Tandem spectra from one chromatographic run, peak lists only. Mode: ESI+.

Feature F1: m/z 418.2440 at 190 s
 Product m/z   norm. int.
     123.035           50
     127.131           49
     255.031           61
     275.297           76
     289.224           69
     293.240           75
     317.321           51
     331.209           73
     341.121           79
     345.187           54
     355.335           56
     359.212          216
     361.067          101
     363.222           51
     373.282           80
     374.189           59
     375.084           74
     377.248          104
     383.207          191
     384.198          125
     401.266          999
     402.242          444

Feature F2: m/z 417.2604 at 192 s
 Product m/z   norm. int.
      97.097           45
      99.078          128
     111.130           42
     113.148           95
     123.059           86
     125.092           45
     139.140           35
     151.110           38
     153.150           29
     157.129           91
     181.148           32
     235.201           34
     243.249           29
     288.288           35
     320.092           32
     341.258          146
     355.269          101
     358.011           78
     373.248          102
     383.236          195
     400.330          227
     401.282          999

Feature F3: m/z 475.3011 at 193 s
 Product m/z   norm. int.
     111.114           42
     113.014           92
     123.085           78
     141.111           34
     155.078           31
     157.080           43
     169.070           37
     171.164           32
     181.156           41
     215.142           43
     329.234           47
     346.257          102
     399.175           84
     401.198           34
     413.408           44
     415.989           31
     431.229           40
     440.503           40
     441.213          167
     457.422           57
     458.359          155
     459.274          999

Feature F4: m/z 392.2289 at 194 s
 Product m/z   norm. int.
      95.107           71
      97.115          163
      99.027          260
     101.140           71
     111.057          114
     113.070          215
     115.012          142
     123.116          110
     127.153           76
     141.134           82
     157.028          215
     204.056           67
     262.229          125
     280.163           66
     329.304          146
     332.133          106
     341.254          105
     356.387          119
     357.159          351
     374.321          609
     375.187          999
     384.213           68

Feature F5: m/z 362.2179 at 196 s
 Product m/z   norm. int.
      95.115           65
      99.086          169
     101.058          111
     111.078           33
     113.089          152
     115.096           84
     123.076           46
     141.174           33
     153.135           35
     157.148          138
     168.960           38
     171.079           32
     181.196           65
     215.098           32
     232.295           48
     267.011           36
     299.194           45
     304.342           48
     317.279           36
     327.265           90
     344.235          240
     345.172          999

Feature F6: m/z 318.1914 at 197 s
 Product m/z   norm. int.
      95.122           29
      99.066          161
     101.133           61
     111.060           24
     113.130           53
     115.138           48
     123.141           33
     125.095           30
     127.114           35
     137.122           32
     143.110           42
     155.098           42
     157.071          358
     165.165           29
     169.200           92
     171.039           24
     183.164           24
     203.190           35
     243.027           75
     283.107          125
     300.165          101
     301.159          999

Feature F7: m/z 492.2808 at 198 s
 Product m/z   norm. int.
     111.077          128
     113.006          161
     115.046          123
     123.018          156
     139.097           84
     141.089           97
     153.166           92
     157.128          241
     169.042           86
     248.187          129
     287.098           85
     362.178          605
     417.110          106
     429.231           92
     432.283          409
     446.375           86
     447.350           91
     457.243          289
     473.580          151
     474.498          999
     475.307          907
     483.414           86

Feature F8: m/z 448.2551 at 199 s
 Product m/z   norm. int.
      96.988           62
     101.139           60
     109.113           81
     111.071           64
     113.153          102
     115.108          149
     123.073           96
     141.156          111
     155.146           59
     157.044          114
     169.074          244
     187.153           65
     204.145           53
     318.186          280
     371.284          103
     385.345           73
     403.346           60
     413.134          324
     429.337           74
     430.378          288
     431.257          999
     432.224           56

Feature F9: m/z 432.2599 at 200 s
 Product m/z   norm. int.
      99.115           46
     113.102           52
     123.129           59
     141.087           58
     303.249           57
     305.320           51
     313.127           58
     319.244           64
     320.927          100
     322.884           77
     335.109           48
     345.253           84
     373.119          167
     375.237          170
     382.404           61
     387.246           52
     389.256           68
     391.379           45
     397.315           94
     398.344           80
     415.336          745
     416.250          999

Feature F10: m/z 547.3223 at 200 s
 Product m/z   norm. int.
     123.112          115
     211.059          124
     343.212          100
     362.213          106
     387.037           98
     415.220          125
     417.206          545
     427.235          107
     449.111          217
     470.257          160
     471.262          159
     487.169          474
     489.281          350
     501.339          132
     503.307          202
     511.190          167
     512.218          384
     515.296          109
     528.627          383
     529.365          999
     530.217          883
     538.677          135

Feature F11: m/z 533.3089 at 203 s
 Product m/z   norm. int.
     197.128           94
     343.072          162
     403.285          387
     419.201          101
     431.118          133
     433.243          156
     435.172          176
     445.275          155
     456.238          126
     471.249          111
     473.232          512
     474.025          131
     475.102          487
     487.075          133
     489.275          222
     497.354          141
     498.316          427
     515.284          999
     516.262          564
     521.998          100
     524.756          762
     527.539          154

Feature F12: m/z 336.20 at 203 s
 Product m/z   norm. int.
      97.064          368
      99.044          408
     107.931          257
     115.075          448
     123.080          334
     131.071          470
     138.092          315
     164.107          467
     186.796          280
     204.138          441
     206.858          291
     218.154          349
     299.355          272
     318.167          386
     318.210          999
     318.238          736

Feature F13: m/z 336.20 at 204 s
 Product m/z   norm. int.
      95.112           29
      97.124           44
      99.103           46
     113.079           33
     115.067           60
     123.140           47
     131.082           30
     138.140           30
     164.032           24
     222.204           30
     248.275           23
     251.154           25
     273.266           30
     278.220           38
     290.246           28
     291.135           32
     292.174           28
     300.215           55
     301.191           60
     318.245          482
     319.240          194
     336.201          999

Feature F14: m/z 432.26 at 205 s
 Product m/z   norm. int.
      97.114           27
      99.122           47
     111.053           26
     113.040           47
     123.111           32
     125.131           21
     127.058           32
     139.061           21
     153.105           23
     155.051           22
     157.114           43
     171.092           34
     302.138           47
     355.335           32
     369.139           32
     381.313           41
     387.239           36
     397.192          122
     415.165          999

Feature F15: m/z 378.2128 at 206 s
 Product m/z   norm. int.
      97.076          396
      99.077          627
     101.077          299
     109.110           94
     111.051          186
     113.111          399
     115.139          369
     123.126          344
     125.141           84
     142.177          174
     157.126          532
     171.162          126
     248.211          414
     257.027           74
     318.155          188
     320.180           86
     332.229           83
     342.197          119
     343.273          155
     360.314          620
     361.287          999
     369.358           76

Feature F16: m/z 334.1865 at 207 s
 Product m/z   norm. int.
      97.135          368
     101.042          482
     109.094          190
     115.061          394
     123.090          186
     125.092          113
     131.053          128
     141.161          112
     149.150          191
     157.008          315
     169.162          398
     171.158          321
     183.194           83
     215.270           73
     243.156           81
     256.254           95
     257.226           85
     274.184          117
     288.143          103
     298.873          148
     316.215          855
     317.184          999

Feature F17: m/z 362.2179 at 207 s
 Product m/z   norm. int.
      95.069           58
      99.121          183
     101.095          114
     113.120          148
     115.139          133
     123.091           79
     141.132           60
     157.120          120
     167.071           38
     169.204           39
     191.157           45
     215.213           69
     271.185           54
     275.197           61
     295.227           35
     299.195           75
     302.205          117
     320.151           37
     326.269           61
     327.225          108
     344.292          310
     345.171          999

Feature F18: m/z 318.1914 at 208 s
 Product m/z   norm. int.
      95.111           51
      97.087          115
      99.051          187
     101.105           61
     109.133           64
     111.075           40
     113.014           94
     115.035           89
     123.164           42
     125.165           46
     127.070           49
     137.181           34
     155.195           35
     157.079          359
     169.088          113
     171.099           35
     203.175           37
     241.176           34
     243.121           81
     283.175           98
     300.280          131
     301.168          999

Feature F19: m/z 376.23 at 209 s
 Product m/z   norm. int.
      97.090          125
      99.085          371
     101.133           50
     109.110           59
     111.143           92
     113.111           54
     115.153           86
     123.147           88
     139.096           48
     141.157           59
     155.080           46
     157.064          515
     169.173           88
     181.169           49
     299.201           74
     313.232           57
     316.197           63
     325.206           52
     340.302           57
     341.159          358
     359.231          999
     376.228          342

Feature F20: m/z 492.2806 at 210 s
 Product m/z   norm. int.
     111.044          148
     113.045          191
     115.099          124
     123.127          227
     125.055          134
     137.107          140
     139.171           96
     157.031          190
     171.128          128
     248.286          138
     287.232          121
     362.332          352
     404.361          135
     415.422          116
     432.170          431
     439.378          103
     441.233           99
     456.502          210
     457.310          380
     473.417          240
     474.406          999
     475.321          970

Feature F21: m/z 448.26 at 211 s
 Product m/z   norm. int.
      97.037          132
      99.061          159
     101.097           86
     109.096          124
     111.105           94
     113.048          175
     115.079          175
     123.077          170
     125.132           80
     127.058           78
     141.101          106
     157.010          166
     169.056          253
     204.108          110
     318.159          383
     371.070          158
     385.080           91
     403.272           81
     413.175          331
     430.409          369
     431.220          999
     432.113          109

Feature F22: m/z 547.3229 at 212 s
 Product m/z   norm. int.
     123.088           81
     169.195           73
     265.207           78
     289.216           84
     359.344           86
     415.302           83
     417.309          407
     427.289           84
     433.318           72
     449.119          166
     459.225          163
     471.454           73
     473.326          125
     487.307          330
     489.282          292
     501.383           91
     503.485          133
     511.768          146
     512.455          132
     528.659          287
     529.382          999
     530.312          649

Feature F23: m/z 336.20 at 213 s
 Product m/z   norm. int.
      97.064          476
     131.070          483
     178.125          507
     191.102          326
     222.149          744
     248.719          351
     270.270          345
     318.209          999
     318.244          514
     323.062          352

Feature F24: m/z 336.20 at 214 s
 Product m/z   norm. int.
     101.117           89
     109.065           85
     111.149           95
     113.122           77
     115.118          148
     123.087           71
     124.145           67
     137.108           83
     157.200           76
     164.181           91
     206.146           64
     222.134          122
     238.108           67
     248.235          107
     276.226          107
     277.735           86
     285.102           98
     292.159           65
     300.261          247
     301.193          161
     318.223          999
     319.128          490

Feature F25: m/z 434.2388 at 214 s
 Product m/z   norm. int.
      99.047          174
     109.102           61
     113.141          107
     115.085           94
     123.039          102
     139.066           60
     141.078           85
     153.133           54
     157.000          132
     169.125           60
     215.136           60
     261.101           59
     304.185           87
     357.225           61
     371.219           87
     374.213           89
     383.322           64
     389.272           82
     399.316          302
     415.449           62
     416.394          389
     417.242          999

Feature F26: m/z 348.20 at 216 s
 Product m/z   norm. int.
      99.087          105
     109.132           56
     113.122          103
     127.059           74
     141.129           54
     151.191           28
     155.060           67
     157.128           61
     169.095           95
     185.176           51
     229.199           32
     273.178           49
     285.210           39
     288.240           66
     290.228           57
     297.164           57
     302.121           47
     304.258           31
     312.210           64
     313.178          235
     330.240          440
     331.258          999

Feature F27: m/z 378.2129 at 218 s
 Product m/z   norm. int.
      84.997          197
      95.093          207
      99.107          742
     113.061          267
     123.157          510
     131.017           96
     139.008          193
     141.131          216
     142.128          167
     155.125          194
     157.084          671
     159.120          132
     169.182          134
     171.088          131
     231.276          120
     248.153          350
     304.374          112
     318.298          138
     333.304          138
     343.192          348
     360.221          999
     361.233          897

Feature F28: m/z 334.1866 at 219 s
 Product m/z   norm. int.
      97.087          230
     109.113          191
     111.042          121
     113.120          297
     115.124          270
     123.162          181
     125.154           64
     141.141           72
     148.992          136
     157.091          170
     167.029          142
     169.143          168
     171.119          191
     181.214           70
     204.242          115
     215.225          102
     259.294           67
     270.810           64
     298.224           69
     299.216          167
     316.248          384
     317.167          999

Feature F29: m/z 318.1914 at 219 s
 Product m/z   norm. int.
      95.078           51
      97.084          143
      99.069          191
     101.125           51
     109.076           41
     111.116           37
     113.102           83
     125.134           55
     127.108           45
     141.171           36
     143.077           43
     155.156           37
     157.045          336
     165.097           37
     169.118          101
     171.104           42
     187.098           28
     203.144           46
     243.041           86
     273.215           36
     283.190           72
     301.141          999

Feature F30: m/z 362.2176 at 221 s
 Product m/z   norm. int.
      97.105          177
      99.046          178
     101.072          108
     111.126          107
     113.028          144
     123.083          109
     133.174           23
     137.139           42
     141.121           41
     157.138          113
     181.158           52
     209.207           32
     232.208           87
     257.179           25
     285.224           32
     299.210           76
     302.149           70
     304.263           42
     327.112          135
     343.367           26
     344.348          242
     345.268          999

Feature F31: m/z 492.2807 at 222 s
 Product m/z   norm. int.
     111.099          147
     113.021          146
     115.028           94
     123.097          232
     139.129           88
     141.075           87
     157.094          155
     169.164           69
     171.198           75
     181.107           86
     248.171          129
     362.181          453
     415.220           95
     425.243          160
     429.277           99
     432.304          331
     439.165           89
     447.380           93
     457.121          400
     473.535          161
     474.398          882
     475.253          999

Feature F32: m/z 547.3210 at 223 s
 Product m/z   norm. int.
     362.221           39
     385.194           39
     393.368           39
     417.171          263
     431.374           38
     449.211           79
     459.331           90
     470.260           44
     471.417           46
     473.216           42
     483.475           49
     485.323           66
     487.285          119
     488.479           46
     489.301           91
     503.410           73
     511.319           75
     512.307          112
     528.718          194
     529.438          546
     530.276          333
     547.325          999

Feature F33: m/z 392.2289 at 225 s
 Product m/z   norm. int.
      97.070          105
      99.030          208
     109.087           64
     111.136          113
     113.105          199
     115.141          111
     123.063           79
     125.085           68
     127.097           84
     139.074           63
     149.106           58
     157.151          218
     171.137           82
     262.165          100
     317.264           69
     329.164           70
     332.288           61
     341.285           93
     356.271           86
     357.223          284
     374.176          650
     375.181          999

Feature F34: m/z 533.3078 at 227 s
 Product m/z   norm. int.
     303.074           78
     311.309           85
     345.360           93
     375.217           85
     401.287          111
     403.338          256
     419.258           91
     429.246           92
     435.115          122
     445.306          153
     457.351          144
     459.381           91
     471.466           90
     473.296          353
     474.174          114
     475.206          374
     487.378          107
     497.264          137
     498.365          248
     515.291          999
     516.287          597
     524.891          745

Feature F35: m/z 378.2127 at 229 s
 Product m/z   norm. int.
      91.096          120
      99.043          872
     101.060          483
     111.069          371
     113.033          574
     115.085          807
     123.146          438
     125.137          169
     137.177          206
     142.133          189
     157.065          539
     159.073          250
     163.152          149
     209.143          131
     231.102          168
     248.185          353
     290.298          168
     315.270          273
     318.114          200
     359.694          266
     360.344          943
     361.147          999

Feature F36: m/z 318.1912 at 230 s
 Product m/z   norm. int.
      95.105           40
      97.067          137
      99.073          204
     101.111           65
     109.143           54
     111.061           34
     113.145           84
     115.151           43
     125.079           45
     127.070           43
     137.141           38
     141.113           34
     143.179           40
     155.038           38
     157.065          380
     165.202           38
     169.115           98
     171.079           31
     243.149           68
     283.148          103
     300.085           97
     301.149          999

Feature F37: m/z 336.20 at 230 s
 Product m/z   norm. int.
      97.065          858
     101.060          492
     113.059          331
     118.133          302
     123.080          408
     131.070          482
     137.155          287
     138.092          337
     164.107          521
     168.808          342
     171.907          257
     222.149          438
     261.172          295
     275.190          312
     283.776          307
     300.228          253
     318.207          999

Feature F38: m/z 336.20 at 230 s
 Product m/z   norm. int.
      95.097           69
      99.085           78
     101.141           67
     114.930          130
     131.124           88
     138.109           69
     182.184           60
     204.172           86
     206.174           72
     218.182           59
     222.149          144
     248.284           67
     276.271          152
     278.229           85
     285.071           61
     290.199          139
     292.265           80
     294.282           77
     300.364          186
     301.215           93
     318.229          999
     319.229          453

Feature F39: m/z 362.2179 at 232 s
 Product m/z   norm. int.
      83.117           28
      97.058          101
      99.090          128
     101.095           80
     109.138           53
     113.075          102
     115.132          140
     123.116           67
     157.142          127
     181.236           32
     215.148           56
     232.286           89
     285.235           32
     299.244           28
     302.285           79
     316.347           40
     317.266           28
     326.205           27
     327.310           73
     344.424          267
     345.202          999
     362.222          346

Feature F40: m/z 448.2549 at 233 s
 Product m/z   norm. int.
      97.061          149
      99.040          139
     109.094          131
     111.063           90
     113.006          143
     115.078          143
     123.149          142
     125.076          112
     141.018           97
     155.134           89
     157.013          219
     169.081          298
     204.225          160
     301.220           90
     318.197          390
     371.289          112
     388.415           81
     397.303           80
     403.304           96
     413.210          303
     430.398          375
     431.228          999

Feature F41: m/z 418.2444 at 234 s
 Product m/z   norm. int.
     125.136           55
     127.153           54
     179.166           51
     189.176           60
     249.080           59
     275.248           98
     289.197           70
     305.233           87
     313.237           54
     319.098           61
     331.243          106
     342.223           52
     345.256           88
     359.227          178
     361.236          199
     373.347          135
     375.266           63
     377.287           63
     383.338          183
     384.228          140
     401.278          999
     402.213          609

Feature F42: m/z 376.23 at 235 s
 Product m/z   norm. int.
      97.075          120
      99.083          304
     111.007           57
     113.026           81
     115.122           45
     123.144           71
     127.154           33
     139.161           32
     141.136           33
     153.144           33
     157.021          358
     169.071           73
     171.144           35
     185.013           33
     246.279           49
     299.182           43
     313.086           55
     316.230           39
     317.174           36
     331.231           43
     341.148          310
     359.058          999

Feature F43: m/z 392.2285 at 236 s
 Product m/z   norm. int.
      97.109          148
      99.045          292
     101.101           78
     109.097           87
     111.070          113
     113.074          256
     115.108          156
     123.077          117
     127.073           92
     131.150           68
     149.076          102
     157.141          247
     169.190           84
     262.103          139
     329.128          163
     332.152          136
     341.254           72
     356.336           71
     357.236          382
     373.260           93
     374.313          603
     375.177          999

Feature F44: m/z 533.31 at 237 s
 Product m/z   norm. int.
     281.182          106
     329.192          108
     343.239          108
     345.385          127
     363.327           96
     403.246          299
     411.719           95
     435.202          119
     445.354          125
     457.258          158
     459.165          183
     471.385          130
     473.352          518
     474.768          193
     475.430          295
     487.338           96
     489.294          125
     498.303          294
     515.227          999
     516.259          640
     524.803          798
     525.433          171

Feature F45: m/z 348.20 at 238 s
 Product m/z   norm. int.
      99.072           84
     101.140           62
     113.153          121
     114.882           33
     125.079           32
     157.109           75
     169.146           84
     173.056           27
     183.169           29
     185.165           34
     195.044           43
     229.166           48
     243.210           36
     273.212           58
     285.217           73
     290.241           40
     302.220           49
     303.338           29
     304.162           27
     313.237          235
     330.238          561
     331.151          999

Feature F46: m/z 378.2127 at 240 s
 Product m/z   norm. int.
      97.129          313
      99.044          650
     101.021          198
     113.033          267
     115.052          546
     123.091          345
     125.048          169
     130.949           92
     137.091          118
     139.130          122
     157.182          336
     159.140          152
     171.204           90
     231.048          122
     248.066          520
     295.224          134
     311.225          101
     318.123          112
     331.375          114
     343.291          189
     360.216          638
     361.114          999

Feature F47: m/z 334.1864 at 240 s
 Product m/z   norm. int.
      97.128          245
     101.052          322
     109.139          260
     111.125          191
     113.096          257
     115.156          199
     123.139           96
     140.930           91
     149.147          181
     157.099          229
     167.105          207
     169.127          216
     171.127          311
     173.020          117
     187.044           78
     243.279           69
     257.008          109
     266.879           76
     274.278          155
     299.112          168
     316.194          563
     317.202          999

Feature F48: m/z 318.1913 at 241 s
 Product m/z   norm. int.
      95.106           45
      97.082          133
      99.036          215
     109.109           66
     111.093           38
     113.021           89
     115.152           71
     123.129           48
     125.155           42
     127.111           64
     137.131           34
     141.180           31
     143.112           31
     157.030          344
     165.109           44
     169.079           99
     171.217           33
     183.117           38
     243.164           75
     283.224          117
     300.246           95
     301.171          999

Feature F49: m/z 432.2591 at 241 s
 Product m/z   norm. int.
      99.048           55
     109.043           32
     111.143           48
     113.048           52
     115.134           26
     123.127           53
     125.056           36
     127.098           28
     153.104           38
     157.177           41
     169.144           37
     171.167           36
     302.224           55
     355.261           57
     369.354           36
     372.333           24
     381.243           32
     387.289           61
     397.251          142
     413.431           23
     414.475          112
     415.272          999

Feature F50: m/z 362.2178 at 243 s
 Product m/z   norm. int.
      95.050           70
      97.130          190
      99.120          209
     101.084           89
     109.057           33
     113.098          134
     115.065           74
     123.041          120
     139.147           37
     141.125           82
     157.177          139
     181.113           32
     232.233           68
     285.222           32
     287.092           37
     295.116           48
     299.088           50
     302.314          104
     316.330           42
     327.214          119
     344.205          259
     345.171          999

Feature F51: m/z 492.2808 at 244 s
 Product m/z   norm. int.
     109.058           71
     111.121          135
     113.000          172
     115.126           70
     123.068          150
     125.005           74
     131.043           86
     139.147          117
     141.127           88
     157.116          106
     362.218          413
     404.205           79
     415.122          115
     429.347           74
     432.156          424
     434.292           84
     447.280           92
     456.250          109
     457.259          289
     473.338          146
     474.345          999
     475.184          882

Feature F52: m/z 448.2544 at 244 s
 Product m/z   norm. int.
      99.115          132
     101.128           61
     109.095          114
     111.105           70
     113.028          151
     115.099          153
     123.066          150
     125.128           55
     137.080           58
     141.093           97
     157.029          126
     169.073          201
     204.099           86
     318.191          281
     371.171           94
     381.293           67
     385.241           61
     403.238           71
     412.404           56
     413.258          279
     430.226          268
     431.220          999

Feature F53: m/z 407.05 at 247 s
 Product m/z   norm. int.
     293.261          111
     319.225          135
     345.330          108
     347.186          224
     349.373          120
     371.183          149
     388.387          183
     389.291          999
     390.337           96

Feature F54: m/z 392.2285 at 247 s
 Product m/z   norm. int.
      99.126          241
     109.131           76
     111.147          153
     113.149          198
     115.139           84
     123.064          104
     127.148           85
     137.019           48
     157.071          283
     169.093           67
     171.121          118
     243.159           64
     262.291          103
     280.168           58
     329.200          108
     332.239          130
     334.315           56
     341.273          102
     347.425           93
     357.270          304
     374.337          645
     375.244          999

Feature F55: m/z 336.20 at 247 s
 Product m/z   norm. int.
      97.065          766
     101.059          488
     103.013          340
     115.075          446
     123.080          579
     130.017          273
     138.092          548
     204.140          674
     217.189          288
     222.148          625
     235.008          306
     264.015          323
     309.195          299
     318.209          999
     318.251          365

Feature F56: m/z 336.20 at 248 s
 Product m/z   norm. int.
      97.072           67
      99.054           65
     101.129           92
     113.107           73
     115.095           87
     123.076          111
     131.126           69
     139.121           88
     169.205           71
     178.199           57
     204.132           70
     206.151           66
     218.242           83
     222.236          102
     269.231           55
     276.128          124
     285.090           58
     290.294          129
     300.131          124
     301.216          109
     318.182          999
     319.236          417

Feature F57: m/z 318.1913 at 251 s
 Product m/z   norm. int.
      95.130           48
      99.041          222
     101.040           57
     109.106          100
     113.050           79
     115.093           76
     123.114           59
     125.145           52
     127.107           25
     137.147           32
     141.037           47
     143.132           34
     153.179           22
     155.095           37
     157.069          306
     165.136           30
     167.152           22
     169.101           86
     243.054           59
     273.217           28
     283.169           84
     301.166          999

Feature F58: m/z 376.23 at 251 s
 Product m/z   norm. int.
      97.052           69
      99.051          362
     101.106           37
     109.094           60
     111.042           51
     113.067          102
     115.022           76
     123.054           74
     125.080           41
     127.170           39
     157.076          524
     169.176           60
     171.140           48
     246.223           47
     299.152           63
     316.221           46
     317.066           36
     331.159           66
     341.268          347
     358.149          247
     359.155          999
     359.877           42

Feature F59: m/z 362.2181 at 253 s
 Product m/z   norm. int.
      95.082           37
      99.133          205
     101.104          134
     111.133           86
     113.101          173
     115.080          111
     123.145          132
     139.079           37
     141.137           45
     152.996           47
     157.097          109
     181.074           92
     215.016           64
     232.225           39
     285.341           53
     302.174           39
     303.079           39
     317.204           53
     320.366           36
     327.244           76
     344.336          208
     345.143          999

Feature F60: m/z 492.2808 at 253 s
 Product m/z   norm. int.
      99.079           99
     111.057          114
     113.031          192
     115.149           94
     123.112          260
     141.058          160
     153.035           80
     155.155           90
     157.055          194
     169.055           97
     209.194           78
     248.188          134
     362.190          559
     391.378           85
     425.360          166
     432.316          363
     456.268           77
     457.305          358
     473.568          145
     474.483          999
     475.344          823
     483.978           98

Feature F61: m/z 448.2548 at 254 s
 Product m/z   norm. int.
      97.129          127
      99.128          155
     109.143          111
     111.112           83
     113.047          130
     115.012          158
     123.049          138
     125.014           83
     137.031           86
     141.049          118
     155.073           68
     157.043          161
     169.073          302
     187.138           79
     204.196           91
     318.205          400
     381.369           83
     397.266           73
     403.298           68
     413.116          343
     430.443          276
     431.251          999

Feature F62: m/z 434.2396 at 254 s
 Product m/z   norm. int.
      97.110           82
      99.039          160
     101.091           49
     109.132           66
     111.050           87
     113.102          128
     123.111          103
     125.035           46
     141.110           69
     157.137          118
     169.173           73
     229.086           51
     304.235          110
     357.227           80
     359.158           54
     371.275           46
     383.276           78
     389.409           52
     399.331          184
     415.249           77
     416.413          412
     417.222          999

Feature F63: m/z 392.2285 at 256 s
 Product m/z   norm. int.
      99.079          250
     101.120           71
     111.125          133
     113.036          208
     115.057          110
     123.048          117
     127.099           85
     141.049           57
     153.137           70
     157.146          228
     171.172          133
     262.164          105
     325.208           56
     329.318          131
     332.175          148
     334.235           63
     341.279          117
     356.171           86
     357.228          264
     373.462           92
     374.260          571
     375.165          999

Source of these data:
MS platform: LTQ Velos ETD
Study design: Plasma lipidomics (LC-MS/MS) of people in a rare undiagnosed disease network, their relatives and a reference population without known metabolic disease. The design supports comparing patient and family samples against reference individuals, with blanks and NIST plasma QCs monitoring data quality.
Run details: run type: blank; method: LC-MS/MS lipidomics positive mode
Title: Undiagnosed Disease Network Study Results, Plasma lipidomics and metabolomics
